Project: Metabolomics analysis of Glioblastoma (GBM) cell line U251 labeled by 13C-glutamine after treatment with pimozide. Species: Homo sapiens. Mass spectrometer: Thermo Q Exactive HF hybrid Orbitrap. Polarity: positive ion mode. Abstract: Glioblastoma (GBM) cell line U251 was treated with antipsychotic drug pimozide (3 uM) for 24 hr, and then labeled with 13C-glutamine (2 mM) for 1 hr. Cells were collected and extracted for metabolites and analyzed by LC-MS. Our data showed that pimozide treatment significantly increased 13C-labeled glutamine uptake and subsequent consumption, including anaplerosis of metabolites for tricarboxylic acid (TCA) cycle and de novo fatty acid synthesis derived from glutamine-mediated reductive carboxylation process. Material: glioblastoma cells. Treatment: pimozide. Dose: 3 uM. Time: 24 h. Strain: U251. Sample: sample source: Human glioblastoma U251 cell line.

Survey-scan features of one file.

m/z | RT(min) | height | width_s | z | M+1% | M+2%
247.053 | 10.31 | 1.5e5 | 4 | - | - | -
157.083 | 10.36 | 7.0e5 | 19 | 1 | 7 | -
209.078 | 10.38 | 1.6e5 | 28 | - | - | -
104.070 | 10.40 | 1.7e5 | 30 | - | - | -
345.129 | 10.41 | 4.1e5 | 30 | - | - | -
375.141 | 10.41 | 1.6e5 | 28 | - | - | -
313.106 | 10.41 | 1.6e5 | 28 | - | - | -
211.094 | 10.41 | 2.2e5 | 29 | - | - | -
196.117 | 10.41 | 2.0e5 | 6 | - | - | -
171.185 | 10.42 | 2.1e5 | 8 | - | - | -
287.089 | 10.42 | 6.2e5 | 29 | - | - | -
419.164 | 10.42 | 1.5e5 | 30 | - | - | -
357.130 | 10.42 | 2.2e5 | 30 | - | - | -
201.073 | 10.42 | 1.5e5 | 14 | - | - | -
301.104 | 10.42 | 2.2e5 | 29 | - | - | -
164.091 | 10.42 | 2.1e5 | 31 | - | - | -
343.115 | 10.42 | 1.6e5 | 28 | - | - | -
101.008 | 10.47 | 6.8e5 | 41 | - | - | -
176.073 | 10.50 | 1.5e5 | 6 | - | - | -
185.047 | 10.50 | 6.1e5 | 41 | - | - | -
221.050 | 10.50 | 3.1e5 | 38 | - | - | -
225.072 | 10.50 | 2.2e5 | 44 | - | - | -
183.061 | 10.50 | 3.7e5 | 45 | - | - | -
203.040 | 10.50 | 3.7e5 | 35 | - | - | -
167.048 | 10.50 | 3.4e5 | 34 | - | - | -
175.086 | 10.51 | 6.1e5 | 4 | 1 | 13 | -
144.032 | 10.52 | 5.2e5 | 39 | - | - | -
143.035 | 10.52 | 4.5e5 | 41 | - | - | -
179.040 | 10.52 | 3.7e5 | 40 | - | - | -
82.537 | 10.53 | 2.9e5 | 16 | - | - | -
203.057 | 10.53 | 3.5e5 | 39 | - | - | -
163.027 | 10.54 | 2.1e5 | 36 | - | - | -
204.053 | 10.54 | 2.9e5 | 36 | - | - | -
309.155 | 10.54 | 2.1e5 | 3 | 1 | 11 | -
143.118 | 10.55 | 2.1e5 | 13 | - | - | -
162.030 | 10.56 | 1.9e5 | 40 | - | - | -
119.019 | 10.56 | 4.7e5 | 41 | - | - | -
302.195 | 10.58 | 1.6e5 | 4 | - | - | -
160.045 | 10.59 | 4.8e5 | 41 | - | - | -
184.169 | 10.60 | 2.8e5 | 23 | - | - | -
186.042 | 10.65 | 5.5e5 | 40 | 1 | 9 | -
208.046 | 10.65 | 1.6e5 | 4 | - | - | -
143.019 | 10.66 | 7.3e5 | 36 | - | - | -
82.998 | 10.66 | 1.5e5 | 31 | - | - | -
126.022 | 10.66 | 3.6e5 | 35 | - | - | -
125.024 | 10.66 | 2.7e5 | 37 | - | - | -
361.232 | 10.70 | 1.5e5 | 11 | - | - | -
73.084 | 10.70 | 1.0e6 | 9 | - | - | -
451.300 | 10.70 | 2.0e5 | 8 | - | - | -
90.104 | 10.70 | 1.5e5 | 9 | - | - | -
82.537 | 10.71 | 2.8e5 | 21 | - | - | -
90.111 | 10.71 | 9.8e5 | 9 | - | - | -
395.274 | 10.72 | 3.4e5 | 7 | 1 | 23 | -
407.274 | 10.72 | 2.8e5 | 7 | - | - | -
423.269 | 10.72 | 2.5e5 | 11 | - | - | -
411.269 | 10.72 | 2.1e5 | 9 | 1 | 18 | -
405.258 | 10.72 | 1.6e5 | 12 | - | - | -
481.311 | 10.72 | 1.6e5 | 6 | - | - | -
463.300 | 10.72 | 1.5e5 | 9 | - | - | -
270.154 | 10.72 | 1.7e5 | 9 | - | - | -
469.311 | 10.73 | 1.7e5 | 9 | - | - | -
243.182 | 10.74 | 1.5e5 | 7 | - | - | -
158.173 | 10.77 | 4.4e5 | 8 | - | - | -
136.112 | 10.79 | 3.1e5 | 34 | - | - | -
261.144 | 10.80 | 3.9e5 | 3 | 1 | 14 | -
227.079 | 10.80 | 1.7e5 | 3 | - | - | -
118.065 | 10.81 | 1.6e5 | 3 | - | - | -
159.091 | 10.81 | 3.3e5 | 4 | - | - | -
146.060 | 10.82 | 2.4e5 | 4 | - | - | -
340.142 | 10.82 | 1.7e5 | 2 | - | - | -
297.201 | 10.85 | 2.3e5 | 5 | 1 | 12 | -
277.104 | 10.85 | 5.2e5 | 5 | 1 | 12 | -
270.191 | 10.85 | 1.7e5 | 4 | - | - | -
135.101 | 10.86 | 2.3e5 | 4 | - | - | -
218.128 | 10.91 | 2.0e5 | 3 | - | - | -
253.128 | 10.92 | 2.2e5 | 6 | - | - | -
275.110 | 10.92 | 2.4e5 | 6 | - | - | -
270.154 | 10.93 | 3.3e5 | 6 | - | - | -
102.091 | 10.94 | 5.5e5 | 4 | - | - | -
148.112 | 10.95 | 8.0e5 | 16 | 1 | 13 | -
261.144 | 11.04 | 4.4e5 | 3 | 1 | 14 | -
207.112 | 11.04 | 1.1e6 | 6 | - | - | -
435.162 | 11.09 | 1.6e5 | 14 | - | - | -
233.102 | 11.15 | 3.5e5 | 3 | 1 | 12 | -
144.065 | 11.15 | 2.6e5 | 4 | - | - | -
255.084 | 11.16 | 2.3e5 | 3 | - | - | -
214.050 | 11.16 | 1.9e5 | 3 | - | - | -
250.128 | 11.16 | 1.6e5 | 3 | - | - | -
192.069 | 11.16 | 6.0e5 | 4 | 1 | 8 | -
345.129 | 11.16 | 3.4e5 | 36 | 1 | 19 | -
287.089 | 11.18 | 5.0e5 | 36 | - | - | -
301.104 | 11.18 | 2.0e5 | 29 | - | - | -
61.028 | 11.19 | 4.0e5 | 152 | - | - | -
164.091 | 11.19 | 2.2e5 | 96 | - | - | -
357.130 | 11.19 | 2.1e5 | 25 | - | - | -
96.080 | 11.20 | 5.7e5 | 4 | - | - | -
197.079 | 11.20 | 1.9e5 | 116 | - | - | -
419.188 | 11.20 | 1.5e5 | 12 | - | - | -
104.070 | 11.20 | 2.0e5 | 28 | - | - | -
61.048 | 11.20 | 1.9e5 | 155 | - | - | -
115.088 | 11.20 | 5.9e5 | 4 | - | - | -
172.144 | 11.20 | 5.6e5 | 4 | - | - | -
60.064 | 11.20 | 4.4e5 | 277 | - | - | -
311.146 | 11.21 | 2.7e5 | 29 | - | - | -
253.104 | 11.21 | 1.6e5 | 19 | - | - | -
60.057 | 11.22 | 1.7e5 | 149 | - | - | -
246.126 | 11.22 | 2.5e5 | 3 | - | - | -
60.056 | 11.22 | 4.3e5 | 306 | - | - | -
166.052 | 11.24 | 2.0e5 | 8 | - | - | -
61.048 | 11.27 | 1.5e5 | 105 | - | - | -
259.164 | 11.28 | 1.6e5 | 5 | - | - | -
258.662 | 11.29 | 3.6e5 | 6 | - | - | -
182.154 | 11.31 | 2.5e5 | 15 | - | - | -
178.134 | 11.33 | 2.0e5 | 8 | - | - | -
240.144 | 11.35 | 6.2e5 | 9 | 1 | 16 | -
223.117 | 11.37 | 4.7e5 | 8 | - | - | -
384.168 | 11.37 | 1.9e5 | 3 | - | - | -
327.146 | 11.39 | 5.2e5 | 6 | 1 | 17 | -
142.159 | 11.39 | 2.6e5 | 18 | - | - | -
244.154 | 11.41 | 6.5e5 | 4 | 1 | 11 | -
173.080 | 11.43 | 2.7e5 | 4 | - | - | -
213.073 | 11.44 | 3.6e5 | 3 | 1 | 9 | -
305.156 | 11.46 | 6.6e5 | 3 | 1 | 14 | -
321.130 | 11.46 | 2.3e5 | 3 | - | - | -
523.998 | 11.46 | 1.6e5 | 92 | - | - | -
178.107 | 11.47 | 6.0e5 | 3 | - | - | -
147.162 | 11.48 | 5.8e5 | 31 | - | - | -
116.070 | 11.48 | 5.5e5 | 4 | 1 | 4 | -
226.164 | 11.48 | 1.6e5 | 5 | - | - | -
279.685 | 11.48 | 3.7e5 | 6 | 2 | 31 | -
148.171 | 11.48 | 1.5e5 | 26 | - | - | -
209.138 | 11.49 | 3.4e5 | 6 | - | - | -
144.081 | 11.51 | 2.3e5 | 3 | - | - | -
314.180 | 11.58 | 6.7e5 | 3 | 1 | 15 | -
131.081 | 11.58 | 1.5e5 | 92 | - | - | -
75.092 | 11.61 | 7.9e5 | 7 | - | - | -
75.092 | 11.69 | 3.3e5 | 1 | - | - | -
196.094 | 11.71 | 1.8e5 | 5 | - | - | -
174.112 | 11.71 | 1.6e5 | 8 | - | - | -
125.059 | 11.92 | 2.1e5 | 37 | - | - | -
220.118 | 11.93 | 2.4e5 | 4 | - | - | -
209.078 | 11.99 | 2.1e5 | 19 | - | - | -
327.200 | 12.02 | 3.0e5 | 3 | 1 | 15 | -
235.117 | 12.03 | 2.3e5 | 8 | - | - | -
144.102 | 12.04 | 1.7e5 | 20 | - | - | -
238.164 | 12.05 | 3.8e5 | 5 | - | - | -
120.102 | 12.07 | 2.3e5 | 146 | - | - | -
252.144 | 12.07 | 8.0e5 | 8 | - | - | -
257.099 | 12.07 | 2.1e5 | 8 | - | - | -
218.138 | 12.08 | 2.4e5 | 56 | - | - | -
204.226 | 12.09 | 8.8e5 | 96 | - | - | -
155.154 | 12.10 | 3.5e5 | 16 | - | - | -
220.118 | 12.10 | 3.4e5 | 4 | - | - | -
267.144 | 12.14 | 2.0e5 | 3 | - | - | -
358.206 | 12.15 | 2.0e5 | 3 | - | - | -
205.154 | 12.15 | 2.3e5 | 17 | - | - | -
237.133 | 12.16 | 2.3e5 | 4 | - | - | -
254.159 | 12.16 | 2.6e5 | 4 | - | - | -
270.191 | 12.18 | 2.2e5 | 3 | - | - | -
828.419 | 12.22 | 3.7e5 | 6 | - | - | -
828.253 | 12.22 | 5.4e5 | 6 | - | - | -
228.099 | 12.22 | 2.8e5 | 11 | - | - | -
419.188 | 12.22 | 2.0e5 | 23 | - | - | -
709.787 | 12.22 | 1.7e5 | 6 | - | - | -
191.127 | 12.24 | 2.0e5 | 11 | - | - | -
710.217 | 12.24 | 1.7e5 | 2 | - | - | -
709.931 | 12.24 | 2.4e5 | 5 | - | - | -
710.074 | 12.25 | 2.0e5 | 5 | - | - | -
827.753 | 12.25 | 1.6e5 | 6 | - | - | -
827.919 | 12.26 | 4.2e5 | 7 | - | - | -
831.749 | 12.26 | 1.6e5 | 6 | 3 | 76 | -
828.086 | 12.26 | 5.5e5 | 6 | 2 | 50 | -
419.194 | 12.27 | 1.9e5 | 1 | - | - | -
102.115 | 12.27 | 2.1e5 | 10 | - | - | -
265.121 | 12.29 | 2.0e5 | 3 | - | - | -
257.099 | 12.40 | 7.1e5 | 3 | 1 | 11 | -
217.106 | 12.41 | 1.7e5 | 5 | - | - | -
190.089 | 12.41 | 2.4e5 | 4 | - | - | -
280.263 | 12.44 | 3.3e5 | 92 | - | - | -
313.142 | 12.46 | 1.9e5 | 8 | - | - | -
397.183 | 12.48 | 1.7e5 | 18 | - | - | -
282.278 | 12.49 | 1.0e6 | 6 | 1 | 20 | -
385.183 | 12.49 | 3.9e5 | 17 | 1 | 19 | -
318.190 | 12.49 | 3.5e5 | 6 | - | - | -
459.222 | 12.49 | 2.5e5 | 7 | 1 | 26 | -
149.023 | 12.49 | 2.4e5 | 9 | - | - | -
377.227 | 12.49 | 2.3e5 | 57 | - | - | -
313.161 | 12.49 | 2.3e5 | 62 | - | - | -
365.227 | 12.49 | 2.3e5 | 62 | - | - | -
320.206 | 12.49 | 2.2e5 | 7 | - | - | -
343.171 | 12.49 | 2.2e5 | 27 | - | - | -
279.159 | 12.49 | 2.2e5 | 13 | - | - | -
443.224 | 12.49 | 1.9e5 | 16 | - | - | -
393.223 | 12.49 | 1.9e5 | 22 | - | - | -
421.254 | 12.49 | 1.7e5 | 17 | - | - | -
288.180 | 12.49 | 1.6e5 | 10 | - | - | -
211.132 | 12.49 | 1.5e5 | 28 | - | - | -
415.194 | 12.49 | 2.9e5 | 11 | 1 | 20 | -
274.164 | 12.49 | 2.7e5 | 9 | - | - | -
304.175 | 12.49 | 2.4e5 | 31 | - | - | -
392.227 | 12.49 | 2.2e5 | 6 | - | - | -
489.230 | 12.49 | 1.9e5 | 5 | - | - | -
369.187 | 12.49 | 1.7e5 | 21 | - | - | -
127.075 | 12.49 | 1.7e5 | 8 | - | - | -
417.209 | 12.49 | 1.6e5 | 8 | - | - | -
454.263 | 12.49 | 1.5e5 | 5 | - | - | -
362.216 | 12.49 | 1.5e5 | 8 | - | - | -
111.080 | 12.49 | 5.0e5 | 15 | - | - | -
403.194 | 12.49 | 4.8e5 | 16 | - | - | -
341.156 | 12.49 | 3.7e5 | 26 | - | - | -
269.136 | 12.49 | 3.1e5 | 76 | - | - | -
334.185 | 12.49 | 3.1e5 | 8 | 1 | 19 | -
380.227 | 12.49 | 3.0e5 | 5 | - | - | -
171.101 | 12.49 | 2.7e5 | 48 | - | - | -
410.238 | 12.49 | 2.5e5 | 6 | 1 | 26 | -
137.096 | 12.49 | 2.3e5 | 59 | - | - | -
401.178 | 12.49 | 2.0e5 | 12 | - | - | -
348.200 | 12.49 | 1.8e5 | 9 | - | - | -
433.207 | 12.49 | 1.6e5 | 6 | - | - | -
167.106 | 12.49 | 1.6e5 | 52 | - | - | -
375.140 | 12.49 | 1.6e5 | 9 | - | - | -
419.165 | 12.49 | 1.5e5 | 26 | - | - | -
227.127 | 12.49 | 2.5e5 | 40 | - | - | -
398.238 | 12.49 | 2.2e5 | 5 | - | - | -
431.188 | 12.49 | 2.2e5 | 2 | - | - | -
439.264 | 12.49 | 1.6e5 | 6 | - | - | -
306.190 | 12.50 | 2.8e5 | 15 | - | - | -
276.180 | 12.50 | 1.9e5 | 21 | - | - | -
115.075 | 12.50 | 3.7e5 | 37 | - | - | -
823.759 | 12.50 | 2.1e5 | 3 | - | - | -
396.222 | 12.50 | 2.1e5 | 5 | - | - | -
339.140 | 12.50 | 1.5e5 | 22 | - | - | -
391.283 | 12.50 | 6.4e5 | 8 | - | - | -
336.201 | 12.50 | 5.3e5 | 8 | 1 | 23 | -
95.085 | 12.50 | 3.2e5 | 67 | - | - | -
373.124 | 12.50 | 3.1e5 | 25 | - | - | -
477.231 | 12.50 | 2.8e5 | 6 | - | - | -
153.091 | 12.50 | 2.7e5 | 70 | - | - | -
109.101 | 12.50 | 2.7e5 | 14 | - | - | -
823.592 | 12.50 | 2.4e5 | 4 | - | - | -
179.106 | 12.50 | 1.7e5 | 31 | - | - | -
241.143 | 12.50 | 1.5e5 | 6 | - | - | -
435.161 | 12.50 | 3.3e5 | 4 | 1 | 21 | -
141.091 | 12.50 | 3.0e5 | 97 | - | - | -
155.106 | 12.50 | 2.3e5 | 74 | - | - | -
371.314 | 12.50 | 2.1e5 | 4 | - | - | -
366.210 | 12.50 | 2.0e5 | 11 | - | - | -
447.160 | 12.50 | 1.6e5 | 5 | - | - | -
364.195 | 12.50 | 1.5e5 | 5 | - | - | -
294.190 | 12.50 | 1.5e5 | 10 | - | - | -
262.164 | 12.51 | 4.7e5 | 9 | - | - | -
426.233 | 12.51 | 2.3e5 | 4 | - | - | -
295.114 | 12.51 | 1.8e5 | 26 | - | - | -
131.070 | 12.51 | 1.7e5 | 10 | - | - | -
169.086 | 12.51 | 8.0e5 | 107 | - | - | -
329.156 | 12.51 | 7.5e5 | 65 | - | - | -
278.159 | 12.51 | 5.4e5 | 7 | - | - | -
361.125 | 12.51 | 5.3e5 | 32 | - | - | -
99.044 | 12.51 | 4.4e5 | 26 | - | - | -
172.133 | 12.51 | 3.7e5 | 31 | - | - | -
101.059 | 12.51 | 3.2e5 | 11 | - | - | -
354.212 | 12.51 | 3.0e5 | 10 | 1 | 27 | -
414.233 | 12.51 | 3.0e5 | 5 | 1 | 26 | -
139.075 | 12.51 | 2.8e5 | 95 | - | - | -
431.193 | 12.51 | 2.5e5 | 5 | 1 | 23 | -
823.425 | 12.51 | 2.1e5 | 5 | 2 | 86 | -
121.101 | 12.51 | 2.0e5 | 13 | - | - | -
371.167 | 12.51 | 1.9e5 | 12 | - | - | -
392.287 | 12.51 | 1.9e5 | 5 | - | - | -
493.224 | 12.51 | 1.8e5 | 4 | - | - | -
97.065 | 12.51 | 7.8e5 | 70 | - | - | -
357.151 | 12.51 | 4.7e5 | 10 | 1 | 19 | -
419.192 | 12.51 | 4.3e5 | 6 | - | - | -
340.196 | 12.51 | 4.3e5 | 5 | 1 | 23 | -
292.175 | 12.51 | 3.4e5 | 12 | - | - | -
324.201 | 12.51 | 3.3e5 | 6 | 1 | 25 | -
113.059 | 12.51 | 2.7e5 | 8 | - | - | -
188.128 | 12.51 | 2.2e5 | 73 | - | - | -
248.149 | 12.51 | 2.1e5 | 14 | - | - | -
346.154 | 12.51 | 1.6e5 | 8 | - | - | -
509.198 | 12.51 | 1.5e5 | 4 | - | - | -
352.196 | 12.51 | 4.8e5 | 6 | 1 | 20 | -
285.130 | 12.51 | 4.2e5 | 62 | 1 | 16 | -
477.367 | 12.51 | 2.5e5 | 4 | 1 | 33 | -
428.248 | 12.51 | 1.9e5 | 6 | - | - | -
457.270 | 12.51 | 1.8e5 | 5 | - | - | -
181.122 | 12.51 | 1.8e5 | 12 | - | - | -
381.223 | 12.51 | 1.8e5 | 23 | - | - | -
165.091 | 12.51 | 1.6e5 | 12 | - | - | -
183.101 | 12.51 | 4.8e5 | 63 | - | - | -
420.318 | 12.51 | 4.3e5 | 4 | 1 | 20 | -
290.159 | 12.51 | 4.1e5 | 11 | 1 | 16 | -
359.167 | 12.51 | 3.3e5 | 14 | - | - | -
109.065 | 12.51 | 2.7e5 | 87 | - | - | -
287.147 | 12.51 | 1.8e5 | 46 | - | - | -
350.216 | 12.51 | 1.6e5 | 11 | - | - | -
338.217 | 12.52 | 1.9e5 | 19 | - | - | -
345.151 | 12.52 | 9.9e5 | 10 | - | - | -
280.175 | 12.52 | 2.6e5 | 9 | - | - | -
297.130 | 12.52 | 2.3e5 | 55 | - | - | -
266.159 | 12.52 | 2.3e5 | 7 | - | - | -
283.115 | 12.52 | 4.7e5 | 28 | - | - | -
303.141 | 12.52 | 1.6e5 | 10 | - | - | -
441.297 | 12.53 | 4.1e5 | 6 | - | - | -
170.117 | 12.53 | 2.1e5 | 37 | - | - | -
493.230 | 12.53 | 1.7e5 | 1 | - | - | -
299.089 | 12.54 | 2.8e5 | 62 | - | - | -
271.115 | 12.54 | 8.7e5 | 25 | - | - | -
239.126 | 12.54 | 3.4e5 | 7 | - | - | -
61.028 | 12.55 | 6.5e5 | 4 | - | - | -
117.091 | 12.56 | 2.5e5 | 12 | - | - | -
721.504 | 12.57 | 6.8e5 | 6 | 1 | 53 | -
210.110 | 12.57 | 2.0e5 | 55 | - | - | -
255.120 | 12.57 | 1.5e5 | 40 | - | - | -
663.452 | 12.57 | 7.8e5 | 7 | 1 | 52 | -
685.432 | 12.57 | 2.8e5 | 7 | 1 | 50 | -
144.982 | 12.58 | 2.5e5 | 22 | - | - | -
694.492 | 12.58 | 2.1e5 | 7 | 1 | 45 | -
377.145 | 12.58 | 1.5e5 | 3 | - | - | -
271.079 | 12.60 | 1.6e5 | 3 | - | - | -
210.170 | 12.61 | 8.5e5 | 11 | 1 | 10 | -
131.162 | 12.61 | 3.0e5 | 15 | - | - | -
322.185 | 12.62 | 3.6e5 | 27 | - | - | -
272.185 | 12.64 | 3.1e5 | 5 | - | - | -
234.133 | 12.65 | 1.7e5 | 19 | - | - | -
320.188 | 12.65 | 7.9e5 | 29 | - | - | -
402.233 | 12.66 | 1.7e5 | 3 | 1 | 23 | -
160.598 | 12.68 | 5.7e5 | 45 | - | - | -
161.596 | 12.68 | 1.8e5 | 41 | - | - | -
267.120 | 12.70 | 3.9e5 | 31 | 1 | 15 | -
239.088 | 12.70 | 1.7e5 | 24 | - | - | -
284.109 | 12.70 | 1.6e5 | 3 | 1 | 24 | -
262.128 | 12.70 | 1.6e5 | 3 | - | - | -
321.191 | 12.71 | 1.7e5 | 27 | - | - | -
268.175 | 12.72 | 7.3e5 | 4 | - | - | -
328.196 | 12.78 | 1.0e6 | 3 | 1 | 16 | -
232.154 | 12.83 | 2.2e5 | 16 | 1 | 14 | -
298.186 | 12.86 | 5.1e5 | 3 | 1 | 15 | -
254.102 | 12.86 | 4.3e5 | 3 | 1 | 13 | -
276.083 | 12.86 | 2.8e5 | 3 | 1 | 13 | -
223.094 | 12.87 | 1.5e5 | 39 | - | - | -
155.974 | 12.87 | 3.2e5 | 55 | - | - | -
61.040 | 12.91 | 1.6e5 | 242 | - | - | -
197.000 | 12.96 | 1.5e5 | 50 | - | - | -
182.154 | 13.00 | 1.6e5 | 14 | 1 | 12 | -
173.984 | 13.02 | 1.5e5 | 53 | - | - | -
184.169 | 13.02 | 3.0e5 | 8 | - | - | -
80.948 | 13.04 | 2.0e5 | 25 | - | - | -
245.138 | 13.06 | 1.9e5 | 5 | - | - | -
267.120 | 13.06 | 4.7e5 | 6 | 1 | 14 | -
340.258 | 13.06 | 5.0e5 | 3 | 1 | 21 | -
262.164 | 13.06 | 2.9e5 | 6 | 1 | 12 | -
276.180 | 13.06 | 1.9e5 | 7 | - | - | -
199.094 | 13.16 | 2.4e5 | 15 | 1 | 9 | -
211.095 | 13.16 | 2.7e5 | 27 | - | - | -
268.139 | 13.18 | 2.2e5 | 4 | - | - | -
304.175 | 13.21 | 2.4e5 | 9 | - | - | -
295.114 | 13.22 | 4.4e5 | 6 | - | - | -
302.159 | 13.22 | 1.5e5 | 7 | - | - | -
290.159 | 13.23 | 4.6e5 | 8 | - | - | -
256.154 | 13.25 | 2.2e5 | 3 | 1 | 15 | -
209.078 | 13.26 | 2.4e5 | 6 | - | - | -
125.096 | 13.26 | 1.6e5 | 4 | - | - | -
142.122 | 13.26 | 4.8e5 | 3 | 1 | 9 | -
219.170 | 13.26 | 1.8e5 | 3 | 1 | 13 | -
124.112 | 13.26 | 2.6e5 | 3 | - | - | -
74.096 | 13.26 | 2.5e5 | 10 | - | - | -
226.084 | 13.26 | 1.8e5 | 3 | - | - | -
153.091 | 13.26 | 2.8e5 | 10 | - | - | -
224.074 | 13.26 | 2.3e5 | 3 | - | - | -
155.106 | 13.28 | 2.3e5 | 7 | 1 | 10 | -
253.141 | 13.30 | 5.0e5 | 5 | - | - | -
372.222 | 13.32 | 5.2e5 | 3 | 1 | 17 | 4
312.201 | 13.35 | 4.8e5 | 3 | - | - | -
269.136 | 13.35 | 2.7e5 | 7 | - | - | -
80.948 | 13.35 | 2.3e5 | 16 | - | - | -
80.948 | 13.37 | 2.2e5 | 7 | - | - | -
199.130 | 13.37 | 2.9e5 | 6 | 1 | 8 | -
213.112 | 13.41 | 3.5e5 | 17 | - | - | -
215.139 | 13.42 | 6.8e5 | 10 | - | - | -
342.211 | 13.42 | 2.4e5 | 3 | 1 | 17 | -
233.149 | 13.43 | 3.0e5 | 9 | 1 | 12 | -
255.132 | 13.43 | 3.2e5 | 9 | - | - | -
185.117 | 13.53 | 2.4e5 | 4 | 1 | 11 | -
326.216 | 13.54 | 2.2e5 | 3 | - | - | -
69.045 | 13.56 | 2.6e5 | 77 | - | - | -
340.195 | 13.56 | 4.5e5 | 3 | 1 | 16 | -
80.948 | 13.58 | 2.4e5 | 6 | - | - | -
260.149 | 13.59 | 2.9e5 | 29 | - | - | -
271.115 | 13.62 | 4.8e5 | 8 | 1 | 11 | -
80.948 | 13.65 | 2.3e5 | 8 | - | - | -
295.114 | 13.66 | 1.8e5 | 5 | - | - | -
290.159 | 13.66 | 2.6e5 | 6 | - | - | -
313.162 | 13.66 | 1.5e5 | 5 | - | - | -
170.096 | 13.67 | 1.8e5 | 10 | - | - | -
278.159 | 13.67 | 1.6e5 | 15 | - | - | -
69.045 | 13.68 | 2.6e5 | 7 | - | - | -
283.115 | 13.68 | 2.3e5 | 15 | - | - | -
520.332 | 13.69 | 9.2e5 | 3 | 1 | 27 | 5
69.045 | 13.71 | 2.4e5 | 2 | - | - | -
